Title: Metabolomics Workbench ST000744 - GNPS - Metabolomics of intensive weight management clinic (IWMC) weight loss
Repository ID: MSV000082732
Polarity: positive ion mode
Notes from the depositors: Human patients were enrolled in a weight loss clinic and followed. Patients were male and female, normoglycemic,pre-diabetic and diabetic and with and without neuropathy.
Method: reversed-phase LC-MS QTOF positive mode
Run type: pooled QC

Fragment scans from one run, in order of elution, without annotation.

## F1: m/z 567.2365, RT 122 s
59.0624 : 13; 447.2782 : 3; 507.3190 : 2; 509.3672 : 3; 509.3867 : 3; 526.2154 : 2; 532.4429 : 3; 549.4467 : 4; 550.4496 : 2; 567.2392 : 100

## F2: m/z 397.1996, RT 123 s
119.0858 : 56; 129.0530 : 2; 133.0624 : 2; 133.1025 : 4; 135.0816 : 4; 171.1160 : 2; 199.1137 : 5; 207.1004 : 3; 263.1296 : 23; 397.2029 : 100

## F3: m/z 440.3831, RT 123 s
89.0610 : 6; 133.0860 : 7; 134.0889 : 4; 239.1472 : 15; 240.1526 : 21; 241.1533 : 27; 387.3292 : 8; 405.3358 : 9; 423.3623 : 36; 440.3849 : 100

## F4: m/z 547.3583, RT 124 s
59.0628 : 47; 443.3220 : 2; 487.3153 : 4; 531.2710 : 3; 545.5292 : 2; 547.3581 : 100

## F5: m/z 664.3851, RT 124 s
105.0701 : 4; 259.1696 : 4; 295.1165 : 6; 517.2218 : 10; 527.2974 : 7; 535.2297 : 15; 591.2924 : 6; 647.3547 : 100; 664.3849 : 98

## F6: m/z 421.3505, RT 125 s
89.0622 : 22; 133.0842 : 10; 195.1232 : 10; 231.0093 : 10; 239.1445 : 100; 256.9926 : 16; 320.1942 : 14; 338.9546 : 3; 361.1471 : 65; 403.3621 : 14

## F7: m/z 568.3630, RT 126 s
59.0620 : 2; 184.0734 : 36; 509.1855 : 2; 510.3503 : 7; 533.4520 : 5; 568.3552 : 100

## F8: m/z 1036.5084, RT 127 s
397.2005 : 7; 411.1815 : 3; 531.2734 : 100; 548.2994 : 53; 1036.5081 : 52

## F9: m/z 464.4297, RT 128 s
88.1133 : 53; 171.1389 : 81; 282.0511 : 15; 292.2957 : 34; 310.3072 : 19; 401.3337 : 20; 429.3343 : 24; 446.3107 : 23; 447.3412 : 48; 464.4324 : 100

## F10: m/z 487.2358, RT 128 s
149.0346 : 1; 151.0514 : 4; 197.0107 : 1; 217.0990 : 11; 235.1101 : 25; 281.0705 : 18; 487.2373 : 100

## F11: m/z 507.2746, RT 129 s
147.0211 : 6; 321.0296 : 19; 322.0327 : 18; 377.0921 : 31; 378.0956 : 63; 433.1523 : 11; 434.1576 : 42; 490.2202 : 100

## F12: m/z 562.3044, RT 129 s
74.0992 : 5; 119.0859 : 2; 411.1877 : 1; 433.1534 : 3; 452.1573 : 2; 503.2531 : 11; 531.2730 : 6; 545.2966 : 3; 545.4274 : 4; 562.3128 : 100

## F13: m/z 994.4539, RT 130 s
377.0922 : 15; 433.1512 : 25; 489.2162 : 100; 506.2405 : 41; 865.3049 : 8; 921.3627 : 9; 977.4230 : 11; 994.4489 : 70

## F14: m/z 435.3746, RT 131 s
59.0626 : 12; 229.0029 : 2; 323.0372 : 2; 377.1935 : 2; 379.1001 : 3; 389.3427 : 2; 417.2816 : 2; 417.3376 : 4; 418.2249 : 2; 435.3748 : 100

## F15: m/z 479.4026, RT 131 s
59.0629 : 13; 299.1882 : 7; 359.2056 : 7; 378.2036 : 6; 419.1798 : 4; 419.2068 : 4; 443.3777 : 3; 444.3479 : 3; 461.4029 : 8; 479.4018 : 100

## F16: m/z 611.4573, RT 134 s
279.2336 : 6; 280.2347 : 6; 295.1946 : 86; 313.2065 : 5; 355.2148 : 5; 551.4316 : 100; 553.2535 : 10; 558.4592 : 13; 576.4689 : 33; 594.4808 : 31

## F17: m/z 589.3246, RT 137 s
59.0625 : 12; 311.2561 : 2; 531.2731 : 1; 587.4543 : 1; 589.3265 : 100

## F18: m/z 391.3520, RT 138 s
59.0609 : 3; 113.1304 : 3; 149.0225 : 100; 167.0332 : 12; 279.1595 : 10; 331.1513 : 3; 391.3542 : 18

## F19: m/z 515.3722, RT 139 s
247.1677 : 11; 265.1759 : 17; 273.1833 : 11; 291.1943 : 5; 411.1688 : 2; 452.4144 : 4; 462.3913 : 3; 480.4175 : 2; 498.4207 : 6; 515.3680 : 100

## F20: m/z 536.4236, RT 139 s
221.1481 : 13; 223.1641 : 12; 347.2932 : 21; 383.2925 : 11; 419.3111 : 15; 465.3763 : 10; 478.2059 : 13; 483.4042 : 9; 501.3869 : 33; 519.4039 : 100

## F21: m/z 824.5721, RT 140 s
465.2254 : 14; 487.2758 : 9; 524.3694 : 10; 546.3498 : 88; 568.3353 : 9; 764.2708 : 6; 824.5706 : 100

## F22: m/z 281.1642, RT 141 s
149.0231 : 55; 150.0264 : 81; 151.0280 : 100; 205.0857 : 4; 206.0874 : 8; 207.0916 : 19; 281.1656 : 26

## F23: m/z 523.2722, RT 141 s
59.0616 : 10; 184.0720 : 4; 235.1411 : 3; 403.2100 : 11; 463.2193 : 5; 469.4090 : 5; 487.4133 : 9; 505.4260 : 17; 506.3580 : 3; 523.2723 : 100

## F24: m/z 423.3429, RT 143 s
282.1655 : 16; 321.2102 : 33; 322.2125 : 100; 324.2375 : 3; 363.2550 : 5; 365.2559 : 3; 382.2289 : 9; 382.2509 : 4; 405.3687 : 4; 423.3443 : 77

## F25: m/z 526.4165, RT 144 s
104.1071 : 25; 105.1103 : 9; 124.9996 : 6; 184.0732 : 100; 185.0765 : 45; 186.0773 : 32; 342.3103 : 4; 343.3093 : 5; 508.3670 : 86

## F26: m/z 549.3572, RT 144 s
119.0850 : 16; 120.0887 : 6; 133.0648 : 4; 263.1268 : 3; 398.2040 : 7; 412.1835 : 3; 489.2845 : 5; 490.2876 : 18; 532.2789 : 79; 549.3600 : 100

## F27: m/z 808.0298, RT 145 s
487.2712 : 8; 487.2982 : 4; 546.3531 : 100; 547.3561 : 6; 808.0336 : 38

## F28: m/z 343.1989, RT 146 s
301.1432 : 13; 302.1437 : 72; 325.2031 : 5; 325.2219 : 2; 326.3120 : 9; 343.2029 : 100

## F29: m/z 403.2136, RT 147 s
321.2099 : 99; 339.2187 : 4; 343.2031 : 25; 362.2359 : 7; 386.1968 : 3; 403.2137 : 100

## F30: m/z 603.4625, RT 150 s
321.2103 : 94; 603.4666 : 100

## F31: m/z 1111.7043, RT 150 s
473.3560 : 3; 475.3731 : 5; 487.2792 : 5; 546.3507 : 100; 581.2465 : 4; 637.3143 : 4; 659.2733 : 4; 659.2997 : 3; 1111.6967 : 52

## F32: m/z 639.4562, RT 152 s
337.0254 : 4; 338.0297 : 4; 394.0896 : 4; 395.0904 : 4; 526.1839 : 10; 527.1832 : 27; 582.2462 : 23; 583.2487 : 100; 622.3126 : 7; 639.4579 : 35

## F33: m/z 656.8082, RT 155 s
525.1779 : 6; 527.1842 : 8; 581.2386 : 28; 582.2443 : 9; 583.2446 : 36; 637.3027 : 81; 639.3111 : 100; 640.3175 : 22; 654.3301 : 12; 656.8083 : 29

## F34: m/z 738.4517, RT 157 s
101.1070 : 4; 102.0915 : 9; 102.1279 : 70; 525.1784 : 7; 581.2438 : 30; 637.3035 : 100

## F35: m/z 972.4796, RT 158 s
581.2422 : 15; 637.3044 : 100; 638.3082 : 13; 654.3311 : 38; 655.3326 : 4; 972.4802 : 31

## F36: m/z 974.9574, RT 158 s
581.2401 : 14; 637.3053 : 100; 638.3068 : 15; 639.3123 : 6; 654.3284 : 23; 655.3329 : 3; 659.2864 : 73; 660.2890 : 6; 966.4408 : 4; 974.9602 : 87

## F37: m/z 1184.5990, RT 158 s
397.1994 : 5; 531.2740 : 100; 548.2983 : 13; 637.3041 : 9; 654.3314 : 4; 1184.6001 : 59

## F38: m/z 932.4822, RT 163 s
581.2415 : 9; 637.3038 : 100; 654.3279 : 59; 932.4907 : 15

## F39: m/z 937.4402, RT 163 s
301.1408 : 33; 659.2841 : 84; 937.4370 : 100

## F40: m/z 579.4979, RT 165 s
301.1410 : 100; 561.4882 : 10; 570.9131 : 6; 579.4978 : 29

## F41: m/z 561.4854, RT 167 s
59.0619 : 1; 293.2360 : 1; 319.2263 : 5; 502.2950 : 9; 525.4705 : 1; 525.4883 : 1; 543.4785 : 8; 543.5006 : 1; 544.4743 : 1; 561.4868 : 100

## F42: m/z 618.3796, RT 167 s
88.0803 : 1; 88.1134 : 27; 119.0853 : 1; 337.2268 : 1; 338.2393 : 2; 339.2452 : 2; 340.2524 : 2; 531.2737 : 5; 558.3536 : 1; 618.3798 : 100

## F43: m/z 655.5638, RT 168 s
59.0625 : 7; 526.1840 : 6; 581.2409 : 5; 582.2433 : 35; 638.3080 : 100; 655.5615 : 76

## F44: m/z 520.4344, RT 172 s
184.0754 : 10; 223.1665 : 10; 239.1631 : 15; 240.1648 : 7; 279.2304 : 16; 391.2960 : 6; 467.3834 : 23; 485.3877 : 7; 485.4080 : 20; 503.4081 : 100

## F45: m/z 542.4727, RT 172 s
447.4226 : 23; 461.4260 : 32; 461.4489 : 52; 471.4107 : 64; 479.4423 : 70; 489.4394 : 87; 507.4374 : 96; 525.4266 : 58; 525.4521 : 100; 542.4716 : 54

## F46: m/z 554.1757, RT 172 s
207.0334 : 8; 223.0632 : 25; 266.9986 : 18; 281.0512 : 22; 297.0837 : 6; 355.0708 : 67; 371.1018 : 100; 519.1418 : 6; 537.1490 : 10; 554.1736 : 19

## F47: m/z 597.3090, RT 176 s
59.0628 : 9; 281.2481 : 3; 299.2551 : 1; 317.2618 : 2; 561.4822 : 2; 561.5137 : 1; 562.4873 : 8; 579.5054 : 6; 580.5136 : 2; 597.3072 : 100

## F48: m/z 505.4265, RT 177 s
59.0631 : 6; 205.1558 : 6; 241.2048 : 5; 391.2765 : 7; 400.9777 : 9; 447.2809 : 7; 469.3909 : 22; 469.4111 : 7; 487.4106 : 43; 505.4328 : 100

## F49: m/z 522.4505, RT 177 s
119.0858 : 8; 237.1720 : 9; 451.3818 : 17; 468.3801 : 8; 469.4054 : 55; 487.3982 : 31; 487.4251 : 18; 504.3367 : 8; 505.4199 : 100; 522.4545 : 84

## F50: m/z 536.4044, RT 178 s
104.1100 : 3; 147.0798 : 3; 281.0573 : 13; 478.1960 : 3; 503.1108 : 8; 518.4152 : 4; 518.4714 : 5; 519.1192 : 4; 519.4095 : 12; 536.4064 : 100

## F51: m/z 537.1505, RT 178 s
207.0326 : 5; 223.0648 : 25; 267.0027 : 29; 269.1335 : 8; 281.0523 : 20; 355.0680 : 69; 371.0979 : 100; 403.2133 : 8; 501.4880 : 8; 519.1367 : 12

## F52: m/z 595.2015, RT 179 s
59.0627 : 18; 279.2280 : 2; 317.1150 : 4; 542.4664 : 6; 559.4664 : 2; 559.4872 : 2; 560.4774 : 21; 577.4826 : 6; 578.4879 : 13; 595.2042 : 100

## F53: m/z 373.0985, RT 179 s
252.9698 : 19; 266.9961 : 17; 268.9940 : 61; 269.0121 : 10; 283.0459 : 22; 356.0673 : 11; 356.1303 : 10; 356.3137 : 28; 357.0718 : 100; 373.0970 : 66

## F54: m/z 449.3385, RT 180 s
59.0615 : 100; 88.1150 : 4; 171.1534 : 4; 431.3632 : 5; 431.3770 : 4; 432.3003 : 3

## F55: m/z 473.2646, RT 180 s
59.0627 : 14; 88.1125 : 4; 137.0562 : 1; 265.2512 : 1; 301.1341 : 2; 413.2668 : 4; 420.4057 : 1; 438.3682 : 1; 473.2655 : 100

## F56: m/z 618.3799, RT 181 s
88.0792 : 2; 88.1125 : 27; 229.0003 : 1; 318.2788 : 1; 336.2137 : 2; 337.2278 : 2; 338.2410 : 3; 435.1804 : 3; 531.2693 : 8; 618.3728 : 100

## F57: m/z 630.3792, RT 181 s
100.1123 : 10; 119.0819 : 4; 133.0629 : 3; 220.1750 : 4; 411.1783 : 3; 411.1970 : 3; 531.2753 : 43; 577.4863 : 3; 612.4958 : 3; 630.3761 : 100

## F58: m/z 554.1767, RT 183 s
207.0322 : 6; 223.0632 : 21; 266.9985 : 14; 281.0513 : 16; 297.0843 : 5; 355.0692 : 60; 371.1011 : 100; 519.1371 : 4; 537.1501 : 9; 554.1742 : 27

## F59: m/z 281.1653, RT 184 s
121.0273 : 5; 122.0294 : 4; 149.0227 : 59; 150.0258 : 81; 151.0279 : 100; 205.0857 : 5; 206.0889 : 7; 207.0912 : 22; 281.1656 : 24

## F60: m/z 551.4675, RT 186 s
141.0476 : 10; 279.2310 : 5; 379.2682 : 7; 407.3620 : 6; 491.2802 : 7; 497.4503 : 13; 515.4400 : 30; 533.4573 : 100; 534.2683 : 8; 551.4646 : 99

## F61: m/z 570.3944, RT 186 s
377.3392 : 100; 419.3523 : 12; 481.3318 : 15; 499.4480 : 39; 510.2223 : 12; 517.3405 : 18; 517.4572 : 42; 535.4720 : 44; 553.3746 : 21; 553.4749 : 31

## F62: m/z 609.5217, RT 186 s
59.0628 : 17; 149.0244 : 9; 167.0698 : 14; 302.1472 : 10; 433.3667 : 50; 433.3889 : 18; 574.4691 : 13; 591.4619 : 12; 592.4526 : 9; 609.5144 : 100

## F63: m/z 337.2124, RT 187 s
59.0625 : 100; 337.2113 : 57

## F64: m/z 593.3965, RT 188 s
251.0504 : 16; 279.2289 : 22; 307.1115 : 37; 363.1740 : 85; 419.2337 : 73; 475.2961 : 45; 557.4572 : 16; 558.4578 : 86; 575.4744 : 37; 576.4716 : 100

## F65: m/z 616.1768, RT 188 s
281.2460 : 6; 300.2710 : 3; 317.2637 : 6; 539.2535 : 4; 557.1602 : 7; 581.4919 : 4; 581.5104 : 5; 581.5388 : 3; 599.5214 : 9; 616.1769 : 100

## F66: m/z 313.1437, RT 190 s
59.0608 : 4; 91.0542 : 100; 149.0220 : 86; 205.0847 : 30; 239.0629 : 5; 313.1424 : 69

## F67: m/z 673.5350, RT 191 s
329.2422 : 100; 367.2819 : 18; 389.2585 : 6; 613.4966 : 3; 673.5335 : 77

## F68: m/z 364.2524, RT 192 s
253.2521 : 6; 254.2563 : 8; 255.2579 : 13; 323.2251 : 100; 327.2834 : 4; 329.2937 : 94; 341.2338 : 6; 346.3036 : 6; 347.3067 : 60; 364.2499 : 7

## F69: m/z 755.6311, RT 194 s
59.0608 : 4; 329.2426 : 4; 365.1311 : 1; 411.2442 : 9; 471.2389 : 5; 695.3755 : 3; 695.4870 : 6; 695.5178 : 8; 695.5408 : 1; 755.6275 : 100

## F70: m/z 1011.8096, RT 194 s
309.2145 : 3; 383.2457 : 3; 653.4865 : 4; 667.5176 : 65; 727.5026 : 2; 727.5388 : 7; 951.6001 : 2; 951.6443 : 3; 951.7564 : 2; 1011.8031 : 100

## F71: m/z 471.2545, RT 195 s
59.0617 : 5; 328.2936 : 12; 329.2479 : 4; 413.2640 : 29; 418.3770 : 11; 436.2986 : 5; 436.3871 : 15; 454.3128 : 4; 454.3968 : 5; 471.2581 : 100

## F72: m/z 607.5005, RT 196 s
301.1411 : 100; 323.2250 : 29; 329.2428 : 65; 431.3897 : 5; 547.2502 : 3; 607.4993 : 48

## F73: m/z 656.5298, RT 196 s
59.0630 : 2; 133.0853 : 1; 177.1099 : 1; 354.1943 : 1; 357.3353 : 1; 415.2522 : 1; 583.2672 : 3; 639.3383 : 25; 639.5022 : 10; 656.5358 : 100

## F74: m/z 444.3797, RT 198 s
59.0626 : 34; 310.2130 : 3; 323.2328 : 3; 324.2311 : 17; 363.2921 : 2; 363.3651 : 2; 381.3733 : 7; 384.2572 : 5; 427.3806 : 6; 444.3787 : 100

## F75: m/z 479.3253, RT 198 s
59.0630 : 24; 88.1124 : 78; 89.1151 : 17; 461.4023 : 3; 479.3242 : 100

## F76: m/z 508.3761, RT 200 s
88.0776 : 4; 88.1132 : 31; 118.0864 : 7; 118.1237 : 8; 431.3154 : 4; 435.1448 : 3; 455.3944 : 6; 473.3966 : 4; 473.4260 : 3; 508.3759 : 100

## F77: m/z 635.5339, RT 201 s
59.0644 : 10; 337.2177 : 2; 341.1930 : 1; 355.2157 : 10; 438.2077 : 1; 547.2620 : 1; 575.3951 : 4; 618.3093 : 2; 618.4376 : 2; 635.5331 : 100

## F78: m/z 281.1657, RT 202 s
121.0276 : 4; 123.0329 : 4; 149.0225 : 58; 150.0265 : 78; 151.0279 : 100; 206.0889 : 7; 207.0891 : 14; 281.1658 : 25

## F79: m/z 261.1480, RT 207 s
98.9751 : 100; 99.9798 : 17; 141.0016 : 20; 158.9977 : 15; 159.0356 : 20; 159.9992 : 17; 160.0355 : 21; 201.0886 : 17; 226.1858 : 20; 244.1325 : 13

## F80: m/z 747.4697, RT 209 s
177.0869 : 11; 276.0991 : 8; 400.1484 : 6; 438.1965 : 6; 506.1872 : 35; 562.2555 : 32; 618.3137 : 89; 674.3777 : 40; 730.4491 : 24; 747.4750 : 100

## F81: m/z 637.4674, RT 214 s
59.0629 : 3; 133.0858 : 2; 177.1097 : 1; 393.0961 : 2; 449.1469 : 1; 525.1791 : 3; 581.2426 : 13; 601.4185 : 3; 628.9548 : 8; 637.4664 : 100

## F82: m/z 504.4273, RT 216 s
59.0627 : 3; 149.0221 : 4; 164.0827 : 4; 165.0909 : 5; 391.2863 : 4; 428.3648 : 100; 446.3751 : 50; 469.3509 : 9; 504.4227 : 58

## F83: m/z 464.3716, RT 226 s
74.0970 : 65; 149.0207 : 2; 165.0881 : 10; 423.3216 : 13; 429.3540 : 4; 429.3766 : 3; 446.3760 : 8; 447.2837 : 15; 447.3827 : 3; 464.3748 : 100

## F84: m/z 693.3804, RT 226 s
59.0616 : 4; 301.1404 : 22; 302.1426 : 22; 303.1454 : 14; 413.2679 : 48; 414.2723 : 100; 415.2740 : 75; 633.3502 : 6; 633.4353 : 8; 676.4860 : 4

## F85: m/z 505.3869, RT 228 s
89.0600 : 7; 133.0828 : 6; 177.1156 : 6; 221.1349 : 2; 243.1554 : 3; 362.2222 : 4; 447.3759 : 3; 496.8759 : 38; 497.3797 : 5; 505.3888 : 100

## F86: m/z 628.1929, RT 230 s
223.0635 : 28; 266.9989 : 18; 281.0514 : 20; 341.0182 : 19; 355.0704 : 89; 371.1016 : 100; 429.0890 : 18; 445.1198 : 32; 593.1568 : 10; 628.1945 : 60

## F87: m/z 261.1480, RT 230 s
98.9753 : 100; 99.9828 : 24; 140.0037 : 27; 140.9606 : 15; 141.0018 : 15; 159.0380 : 43; 160.0010 : 25; 178.0643 : 17; 201.0312 : 14; 201.0604 : 27

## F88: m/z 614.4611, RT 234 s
177.0921 : 20; 281.2475 : 7; 299.2534 : 3; 317.2697 : 6; 336.1282 : 3; 415.2404 : 3; 579.1001 : 3; 579.4980 : 4; 597.5082 : 10; 614.4638 : 100

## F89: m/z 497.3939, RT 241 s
59.0624 : 25; 184.0687 : 3; 377.1385 : 12; 414.2650 : 7; 415.2733 : 12; 419.3943 : 3; 437.3169 : 7; 462.3776 : 12; 479.4215 : 9; 497.4008 : 100

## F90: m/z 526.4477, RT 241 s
88.1133 : 33; 89.0665 : 3; 133.0656 : 5; 415.0267 : 4; 445.4514 : 4; 473.4190 : 4; 491.4309 : 4; 491.4622 : 4; 509.4513 : 8; 526.4414 : 100

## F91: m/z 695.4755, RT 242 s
219.1739 : 36; 460.2737 : 3; 580.5381 : 100; 622.3838 : 7; 635.3865 : 9; 678.4473 : 26; 693.2424 : 3; 695.4680 : 51

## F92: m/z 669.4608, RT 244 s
59.0624 : 34; 219.1748 : 100; 279.0935 : 22; 301.1384 : 7; 413.2656 : 8; 596.3688 : 25; 609.3859 : 16; 609.4358 : 19; 652.3766 : 16; 652.3906 : 7

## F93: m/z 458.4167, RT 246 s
88.1124 : 74; 315.1782 : 14; 398.2928 : 20; 398.3119 : 9; 405.3906 : 7; 423.3126 : 10; 423.3748 : 13; 441.3134 : 15; 441.3413 : 9; 458.4161 : 100

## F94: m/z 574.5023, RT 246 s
149.0232 : 44; 205.0851 : 36; 279.1579 : 100; 296.1910 : 5; 419.4243 : 22; 437.4385 : 53; 465.4326 : 27; 521.4224 : 5; 539.4576 : 23; 557.4652 : 97

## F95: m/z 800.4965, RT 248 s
59.0621 : 2; 149.0235 : 4; 184.0750 : 4; 391.2833 : 13; 392.2855 : 13; 392.3018 : 6; 393.2921 : 13; 740.4022 : 2; 782.5648 : 6; 800.4962 : 100

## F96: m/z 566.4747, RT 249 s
88.1124 : 11; 369.3521 : 100; 566.4671 : 80

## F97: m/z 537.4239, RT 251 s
59.0617 : 12; 281.0444 : 5; 282.0472 : 4; 337.2123 : 4; 375.2942 : 4; 433.2975 : 3; 477.3194 : 3; 479.1968 : 2; 519.3806 : 2; 537.4260 : 100

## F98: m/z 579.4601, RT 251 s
301.1399 : 70; 543.4776 : 3; 544.4904 : 4; 561.4882 : 7; 562.4894 : 16; 579.4574 : 100

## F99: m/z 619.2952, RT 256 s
117.0089 : 2; 339.2506 : 1; 417.2161 : 1; 477.1624 : 2; 533.2181 : 1; 563.2101 : 1; 563.2385 : 4; 589.2872 : 12; 617.3237 : 1; 619.2958 : 100

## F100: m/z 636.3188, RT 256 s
563.2271 : 3; 589.2862 : 9; 619.2948 : 100; 636.3229 : 14

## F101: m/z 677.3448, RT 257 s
59.0630 : 7; 101.1088 : 2; 543.3627 : 2; 579.5345 : 2; 616.1759 : 5; 617.1827 : 38; 617.4000 : 3; 617.4368 : 11; 619.4015 : 2; 677.3493 : 100

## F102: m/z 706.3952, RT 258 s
88.1119 : 17; 184.0744 : 9; 316.1871 : 3; 413.2686 : 8; 427.2845 : 3; 428.2813 : 6; 646.3110 : 3; 648.5071 : 11; 689.4431 : 3; 706.4053 : 100

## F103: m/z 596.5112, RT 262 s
133.0849 : 4; 263.2439 : 4; 341.3362 : 5; 515.4832 : 14; 525.4778 : 8; 543.4825 : 25; 561.4857 : 64; 579.4077 : 6; 579.4894 : 69; 596.5071 : 100

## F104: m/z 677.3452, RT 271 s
184.0737 : 10; 185.0778 : 8; 338.3430 : 21; 339.3446 : 45; 340.3478 : 26; 579.5346 : 11; 616.1831 : 9; 617.1824 : 90; 617.4523 : 13; 677.3488 : 100

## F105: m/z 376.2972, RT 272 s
57.0696 : 2; 71.0875 : 2; 256.9590 : 3; 267.2682 : 1; 341.2129 : 4; 341.3038 : 24; 356.2377 : 2; 359.3160 : 23; 376.2993 : 100

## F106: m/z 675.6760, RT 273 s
184.0729 : 100; 185.0770 : 44; 186.0779 : 12; 321.3234 : 8; 338.3414 : 68; 615.4241 : 7; 616.1577 : 6; 616.1879 : 6; 657.5098 : 6; 675.6689 : 30

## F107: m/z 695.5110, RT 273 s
74.0979 : 1; 472.4417 : 1; 490.4599 : 1; 512.4458 : 15; 580.5379 : 21; 636.4404 : 22; 695.5107 : 100

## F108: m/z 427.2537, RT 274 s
164.9840 : 11; 179.0009 : 15; 194.9935 : 4; 247.0645 : 12; 261.0827 : 2; 265.0685 : 2; 279.0526 : 2; 409.3737 : 4; 410.3879 : 2; 427.2513 : 100

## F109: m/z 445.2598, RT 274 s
164.9851 : 15; 167.0698 : 8; 179.0006 : 11; 261.0641 : 12; 312.3002 : 13; 341.0077 : 11; 427.2525 : 100; 427.3522 : 12; 428.3312 : 10; 428.3799 : 33

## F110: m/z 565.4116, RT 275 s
129.0573 : 8; 223.0508 : 16; 271.2002 : 8; 279.1176 : 11; 413.3352 : 20; 431.3404 : 36; 453.1177 : 40; 509.1826 : 100; 548.4957 : 17; 565.4095 : 17

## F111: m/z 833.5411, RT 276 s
417.1580 : 83; 491.4671 : 4; 592.2637 : 8; 648.3276 : 5; 704.3806 : 4; 704.4061 : 4; 760.4416 : 4; 770.5163 : 6; 816.5035 : 4; 833.5408 : 100

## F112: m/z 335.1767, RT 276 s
213.1635 : 10; 215.1466 : 5; 223.0529 : 9; 243.1804 : 12; 256.9644 : 5; 271.2082 : 22; 279.1159 : 9; 281.1257 : 4; 283.1439 : 6; 335.1771 : 100

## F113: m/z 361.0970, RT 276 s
163.0772 : 5; 215.1374 : 8; 223.0535 : 13; 223.0635 : 7; 240.9944 : 10; 279.1201 : 14; 301.1371 : 28; 305.0298 : 13; 305.0507 : 5; 361.0979 : 100

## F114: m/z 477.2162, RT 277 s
215.1438 : 9; 223.0515 : 15; 243.1750 : 3; 271.2054 : 17; 279.1151 : 26; 305.0332 : 15; 335.1769 : 51; 361.0969 : 34; 417.1594 : 100; 477.2186 : 7

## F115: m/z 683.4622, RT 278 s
510.1879 : 12; 511.1907 : 16; 566.2491 : 7; 567.2554 : 18; 621.3126 : 5; 622.3128 : 20; 623.3166 : 100; 683.4661 : 5

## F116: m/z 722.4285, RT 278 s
102.1286 : 31; 509.1843 : 7; 565.2452 : 6; 621.3104 : 95; 722.4239 : 100

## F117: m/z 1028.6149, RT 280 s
509.1879 : 4; 565.2492 : 7; 621.3108 : 100; 638.3374 : 35; 1028.6157 : 12

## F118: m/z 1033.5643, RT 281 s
413.2653 : 41; 643.2921 : 74; 1033.5710 : 100
